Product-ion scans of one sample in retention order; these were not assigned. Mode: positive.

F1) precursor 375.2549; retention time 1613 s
170.0688, 11; 204.1448, 1; 206.0186, 25; 236.2234, 3; 292.1487, 46; 319.1128, 2; 323.3557, 1; 358.2280, 100

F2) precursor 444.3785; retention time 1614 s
173.0852, 6; 179.1793, 6; 184.0584, 6; 202.1060, 12; 219.1913, 11; 222.0942, 7; 247.1420, 6; 259.0028, 7; 260.1681, 6; 263.1738, 7; 281.1869, 8; 288.1954, 5; 301.3540, 9; 305.2869, 5; 306.3106, 6; 307.2506, 8; 311.2184, 46; 316.2897, 6; 330.2734, 6; 339.2579, 14; 359.1670, 6; 359.8610, 15; 371.1901, 6; 381.3902, 23; 383.4521, 9; 384.2876, 20; 386.1638, 8; 387.2985, 8; 399.2943, 41; 400.4572, 5; 408.1408, 6; 409.3715, 12; 425.2995, 7; 426.3098, 97; 427.3674, 100; 428.2927, 14

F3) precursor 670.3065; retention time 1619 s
131.8748, 4; 133.0851, 8; 162.8268, 3; 164.9220, 4; 227.2000, 100; 228.2026, 25; 239.2090, 4; 249.8499, 3; 281.8517, 4; 304.9674, 3; 347.9545, 4; 372.0729, 4; 381.8046, 4; 415.7486, 3; 418.8146, 3; 599.4658, 3; 661.7612, 3

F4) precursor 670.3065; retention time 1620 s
171.1318, 21; 203.1573, 46; 227.0630, 12; 296.0938, 32; 311.3663, 13; 312.0284, 30; 341.1536, 11; 349.1453, 34; 361.4128, 16; 362.1065, 43; 408.1508, 41; 472.2417, 13; 480.0030, 28; 500.9502, 19; 513.6274, 37; 537.4709, 17; 549.5268, 16; 554.3055, 18; 569.5679, 11; 571.4817, 100; 580.8320, 20; 584.2263, 25; 588.1559, 36; 595.9918, 9; 611.3946, 91; 613.2791, 44; 614.3502, 46; 615.3668, 34; 626.3716, 62; 629.2127, 20; 637.3663, 59; 651.5620, 68; 653.3102, 31; 660.9436, 29; 664.0692, 53

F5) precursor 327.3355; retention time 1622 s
81.0723, 7; 123.1353, 9; 125.1437, 2; 133.1571, 3; 137.1597, 7; 155.1264, 2; 164.0528, 2; 165.1835, 2; 171.1917, 2; 173.0202, 1; 175.0418, 17; 177.0677, 2; 179.1842, 2; 183.1193, 3; 201.2107, 3; 209.2616, 2; 211.1903, 2; 213.1574, 3; 229.2209, 3; 231.1378, 2; 235.2910, 7; 239.2210, 3; 242.2558, 2; 245.0051, 2; 250.9407, 100; 253.2793, 34; 255.1594, 3; 267.1165, 12; 269.0772, 2; 271.3397, 32; 281.2625, 36; 285.2121, 8; 291.2191, 4; 297.2938, 4; 309.2966, 40; 310.2661, 11

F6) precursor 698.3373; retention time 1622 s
99.0264, 3; 120.9656, 2; 128.9538, 1; 329.0972, 5; 330.0999, 4; 385.1585, 2; 386.1624, 2; 409.0635, 4; 410.0654, 3; 485.0957, 1; 486.0938, 2; 541.1569, 13; 542.1594, 33; 578.5270, 1; 579.5308, 3; 597.2189, 21; 598.2220, 100; 600.5047, 2; 601.5065, 1; 653.2780, 5; 654.2844, 81

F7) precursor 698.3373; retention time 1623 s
337.0199, 1; 343.3600, 1; 347.3316, 1; 353.3546, 1; 359.0382, 1; 376.4411, 1; 396.1008, 1; 464.3170, 1; 466.3500, 1; 510.5284, 2; 558.4725, 1; 578.3879, 5; 579.6174, 1; 589.2947, 1; 598.2661, 3; 600.5912, 27; 601.7070, 14; 613.8365, 1; 615.6248, 2; 617.3676, 1; 619.3887, 1; 623.3373, 2; 639.4060, 2; 641.1636, 2; 642.5551, 1; 643.4072, 3; 653.4849, 12; 654.3862, 100; 655.3060, 5; 657.2239, 2; 663.5426, 3; 666.5312, 2; 681.3173, 4; 682.9561, 2

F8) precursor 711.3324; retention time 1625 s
154.0618, 11; 281.1370, 14; 289.2407, 15; 320.2639, 12; 341.2729, 5; 362.2924, 7; 366.2195, 9; 408.0742, 10; 427.1658, 6; 448.3469, 9; 455.4435, 13; 468.2314, 14; 472.3288, 10; 503.5443, 8; 504.4107, 6; 525.3346, 9; 556.9771, 10; 565.3301, 26; 579.5408, 12; 587.5856, 10; 591.6607, 50; 608.1914, 28; 613.5249, 100; 619.6431, 6; 626.2155, 26; 629.4445, 10; 634.6758, 5; 647.5922, 8; 651.5774, 22; 654.9315, 15; 665.5876, 17; 668.5647, 8; 671.0371, 32; 675.7690, 15; 693.0769, 39; 702.5581, 7

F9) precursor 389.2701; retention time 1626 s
170.0191, 11; 186.1965, 3; 204.0446, 2; 205.9753, 29; 250.1908, 4; 306.1268, 48; 337.2287, 1; 372.2054, 100

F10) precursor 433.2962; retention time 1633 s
98.9841, 21; 177.0464, 1; 178.0414, 4; 204.0571, 4; 208.9527, 5; 210.9498, 8; 212.2366, 1; 212.9466, 1; 221.0833, 1; 222.0677, 3; 233.0836, 17; 294.2795, 1; 320.9186, 1; 322.9164, 1; 334.2290, 5; 397.3204, 2; 398.2595, 1; 415.2869, 45; 416.2712, 4; 433.2974, 100

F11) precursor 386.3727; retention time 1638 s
102.9719, 39; 151.8622, 38; 159.8614, 35; 206.0714, 95; 252.7396, 44; 365.3877, 48; 367.7580, 40; 370.2279, 100

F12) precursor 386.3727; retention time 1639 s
95.1326, 4; 147.1457, 9; 175.1174, 10; 186.0972, 9; 195.1136, 3; 201.1662, 5; 204.1920, 9; 206.0448, 14; 214.1990, 6; 218.1087, 12; 236.1935, 5; 245.2574, 5; 248.0144, 6; 265.0670, 7; 274.1865, 7; 283.2818, 9; 297.3351, 8; 300.7377, 6; 314.3466, 6; 321.6856, 10; 323.0610, 17; 325.1449, 6; 326.1205, 4; 328.1349, 7; 330.2138, 52; 341.2477, 11; 341.9895, 5; 343.1003, 5; 344.0742, 7; 350.1869, 14; 350.9897, 16; 354.3230, 7; 368.3237, 100; 369.3120, 48; 370.2497, 24; 383.0212, 9

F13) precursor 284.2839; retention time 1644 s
97.0458, 2; 111.1386, 2; 114.1386, 2; 126.0938, 2; 128.0163, 2; 129.0611, 3; 136.1132, 2; 150.0970, 3; 151.1842, 2; 152.1353, 3; 154.0666, 2; 157.0484, 2; 164.0817, 3; 165.0771, 3; 166.1398, 3; 168.1530, 2; 171.1744, 2; 172.2016, 2; 178.1322, 3; 179.1060, 2; 184.2037, 2; 185.1347, 3; 192.2092, 2; 193.2381, 2; 198.1829, 2; 199.1768, 4; 213.1382, 4; 214.1519, 2; 224.1898, 3; 228.2283, 2; 247.2381, 6; 248.1678, 45; 249.1830, 53; 265.2802, 3; 266.2064, 75; 267.1962, 100

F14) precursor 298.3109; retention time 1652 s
125.1251, 8; 157.2027, 2; 166.1720, 2; 197.8712, 3; 199.1078, 3; 202.0171, 4; 211.1133, 4; 212.2588, 11; 213.1270, 3; 221.2645, 2; 230.2467, 7; 238.1805, 2; 239.0613, 6; 245.2061, 24; 256.3240, 9; 263.1444, 60; 270.2234, 8; 280.2719, 88; 281.2430, 100

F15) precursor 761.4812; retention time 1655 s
135.0802, 10; 137.0956, 1; 149.0957, 5; 151.0751, 32; 163.1480, 3; 165.0907, 2; 179.1427, 3; 184.0730, 41; 185.0770, 4; 189.1270, 4; 191.1427, 100; 192.1455, 2; 207.1375, 29; 285.1472, 1; 318.1441, 1; 410.1676, 1; 452.2184, 3; 508.2801, 1; 555.2645, 1; 642.3558, 1

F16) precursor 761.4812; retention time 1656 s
183.9589, 4; 191.1358, 1; 207.0429, 8; 219.1540, 2; 410.1299, 8; 508.2476, 3; 547.5795, 2; 548.2106, 8; 604.2504, 4; 642.3352, 5; 660.3003, 10; 697.4451, 2; 698.4021, 85; 715.1006, 1; 716.3693, 100; 717.2329, 1; 743.4404, 3

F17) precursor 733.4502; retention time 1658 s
183.9630, 38; 296.1015, 16; 429.2138, 22; 435.3324, 22; 440.3145, 14; 441.5009, 22; 457.5549, 13; 503.1101, 20; 508.3621, 18; 510.4567, 17; 518.8649, 16; 547.3429, 13; 548.6066, 15; 563.3676, 23; 596.3345, 13; 601.4927, 33; 613.6228, 27; 634.7607, 35; 635.7200, 35; 641.4489, 13; 645.2959, 20; 648.0923, 24; 648.9600, 24; 670.3931, 100; 672.3551, 22; 675.5073, 16; 682.6888, 14; 688.4298, 16; 689.4132, 42; 695.3789, 13; 698.4340, 22; 699.2841, 16; 711.0355, 21; 714.6650, 26; 715.4957, 50; 716.5387, 93

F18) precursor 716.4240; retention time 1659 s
150.9848, 3; 159.2030, 2; 165.0948, 4; 179.0200, 3; 189.1869, 2; 191.1257, 6; 207.0208, 55; 283.1775, 3; 285.0773, 8; 341.2661, 2; 387.2634, 1; 410.0966, 100; 411.3416, 2; 426.2675, 4; 454.2470, 2; 466.1198, 7; 508.2576, 12; 510.2416, 4; 547.0101, 5; 548.1686, 48; 574.9598, 1; 604.2679, 14; 605.0378, 1; 631.0543, 4; 642.3279, 2; 650.5178, 2; 656.7767, 2; 657.8650, 1; 660.2520, 45; 661.0138, 2; 698.4510, 6; 700.6139, 1; 704.5431, 2

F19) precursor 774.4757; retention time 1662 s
184.1357, 10; 365.2657, 5; 375.4294, 4; 378.2253, 4; 413.9935, 4; 458.9559, 5; 463.2772, 4; 490.3621, 5; 492.5227, 5; 497.3266, 4; 504.3977, 5; 518.2426, 5; 543.5671, 4; 574.3353, 7; 580.8640, 11; 589.5068, 8; 605.6985, 4; 631.6704, 7; 633.4690, 14; 641.6068, 4; 644.5078, 6; 665.4503, 7; 674.5363, 10; 676.6063, 36; 689.6410, 9; 699.7631, 4; 700.6416, 7; 711.5972, 17; 714.4171, 4; 731.4076, 11; 732.0905, 4; 738.5358, 17; 742.7281, 5; 746.3282, 5; 756.5233, 100; 757.6605, 9

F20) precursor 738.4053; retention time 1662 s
191.1427, 3; 213.1246, 15; 530.2612, 1; 532.2768, 1; 548.2723, 25; 738.4072, 100

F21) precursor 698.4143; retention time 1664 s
120.9661, 1; 121.1007, 1; 133.0858, 1; 135.0801, 15; 149.0957, 8; 163.1478, 6; 191.1427, 100; 311.2940, 16; 452.2162, 1; 577.5187, 1; 578.5230, 3; 597.2972, 3; 600.5050, 2; 653.3628, 7

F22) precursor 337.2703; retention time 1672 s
84.1195, 1; 113.0995, 2; 135.1111, 1; 137.1290, 1; 151.1645, 3; 167.2026, 2; 171.1002, 1; 189.0898, 1; 195.2094, 1; 203.1105, 1; 208.8860, 2; 225.1882, 2; 239.2696, 1; 245.1736, 1; 246.2499, 1; 249.2039, 5; 253.2016, 4; 263.2802, 3; 264.3021, 6; 265.0600, 1; 267.2612, 3; 271.3321, 3; 276.0907, 1; 277.1694, 2; 279.0206, 2; 280.3252, 8; 281.2727, 33; 283.3111, 4; 292.2257, 2; 292.9598, 2; 295.0097, 2; 301.3265, 2; 307.2630, 100; 309.0675, 2; 319.3190, 43; 320.3311, 12

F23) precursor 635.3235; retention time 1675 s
95.0852, 1; 121.1009, 2; 159.0801, 5; 163.1114, 41; 173.0951, 1; 184.0726, 1; 185.1318, 2; 189.0308, 2; 193.0411, 3; 197.1326, 1; 203.1440, 1; 213.1629, 4; 215.1426, 16; 219.1738, 88; 223.0512, 12; 241.0620, 1; 241.1945, 13; 243.1737, 5; 245.0923, 2; 253.0017, 2; 271.2050, 31; 279.1139, 28; 281.1288, 1; 297.1239, 4; 305.0340, 3; 335.1760, 18; 353.1859, 3; 361.0954, 22; 411.0749, 5; 417.1586, 5; 467.1372, 52; 523.2000, 100; 579.2626, 50; 617.3654, 1; 635.3234, 14

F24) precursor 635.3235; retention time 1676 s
203.1093, 2; 215.1155, 1; 219.0514, 15; 241.2195, 9; 271.1512, 7; 335.1599, 2; 361.2322, 1; 417.2154, 1; 467.2236, 5; 523.2308, 27; 550.1635, 1; 579.2605, 100; 580.4532, 2; 617.3218, 3

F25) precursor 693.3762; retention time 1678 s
268.2315, 8; 290.9264, 10; 309.1889, 18; 334.1566, 13; 337.0751, 16; 339.9604, 19; 401.0946, 24; 407.3877, 26; 408.3462, 17; 415.3434, 10; 420.2573, 19; 431.3288, 9; 436.1750, 7; 437.2802, 63; 440.1772, 15; 452.2027, 8; 483.1920, 11; 504.3806, 20; 505.4172, 53; 511.2082, 16; 519.2772, 20; 523.2187, 9; 551.5888, 22; 571.1141, 9; 587.0377, 10; 593.6906, 19; 607.7086, 100; 608.5358, 33; 631.0225, 12; 634.5811, 13; 635.6736, 29; 649.2195, 30; 657.6968, 16; 674.4998, 45; 675.6188, 69; 676.5317, 17

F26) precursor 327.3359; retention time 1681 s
98.9428, 2; 155.1340, 2; 159.1351, 2; 165.1692, 1; 168.9534, 1; 170.0448, 2; 174.9932, 9; 177.2054, 3; 181.1046, 1; 189.1839, 2; 201.1123, 2; 207.1867, 2; 216.1252, 3; 227.0887, 3; 231.1959, 2; 239.0113, 1; 250.9633, 100; 252.0533, 2; 253.2029, 7; 255.2237, 4; 256.1388, 3; 257.2528, 3; 265.2167, 6; 267.1727, 7; 271.2141, 5; 273.1076, 2; 279.2710, 1; 281.2360, 46; 282.2657, 2; 284.9724, 2; 295.2849, 5; 296.7052, 2; 299.3651, 2; 300.1148, 3; 309.2408, 36; 310.3152, 10

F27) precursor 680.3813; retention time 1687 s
95.9383, 2; 97.0500, 2; 130.9601, 1; 163.1115, 23; 207.8741, 2; 215.1421, 8; 219.1736, 100; 223.0505, 5; 241.1945, 10; 271.2050, 18; 271.9969, 2; 279.1134, 12; 289.9015, 2; 297.1245, 2; 335.1759, 10; 342.1369, 2; 353.1912, 2; 361.0948, 14; 364.6868, 2; 411.0731, 2; 417.1596, 6; 464.4633, 2; 467.1370, 37; 469.8029, 2; 523.1997, 94; 579.2618, 73; 587.2122, 2; 622.1787, 6; 635.3239, 36

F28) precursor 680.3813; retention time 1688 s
294.2918, 1; 312.2612, 1; 438.2293, 1; 488.5276, 1; 497.4811, 2; 505.3627, 2; 526.5710, 2; 582.8613, 2; 595.1306, 3; 616.1114, 1; 619.7046, 2; 622.2352, 6; 635.3516, 100; 636.3387, 3; 653.1929, 1; 662.3248, 4; 663.0847, 2

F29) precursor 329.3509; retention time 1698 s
137.1417, 11; 157.0709, 10; 174.9002, 16; 183.0912, 22; 195.9174, 9; 199.0416, 7; 203.1628, 4; 250.9910, 12; 253.0566, 100; 268.2645, 7; 273.1117, 24; 311.3555, 59

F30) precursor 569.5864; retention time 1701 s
103.8623, 3; 173.0111, 3; 176.1062, 3; 204.7836, 3; 284.2936, 55; 285.2975, 100; 286.3003, 51; 292.0591, 4; 410.6512, 3; 438.2603, 4; 498.4093, 4; 519.3171, 4; 566.3625, 3

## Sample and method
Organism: Mus musculus
MS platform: LTQ Orbitrap Velos
Time: 1 days
Method: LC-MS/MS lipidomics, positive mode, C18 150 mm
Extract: MPLEx chloroform/methanol, lipid phase
Material: brain cortex
Treatment: mock (PBS)
Strain: C57BL/6J
Dataset: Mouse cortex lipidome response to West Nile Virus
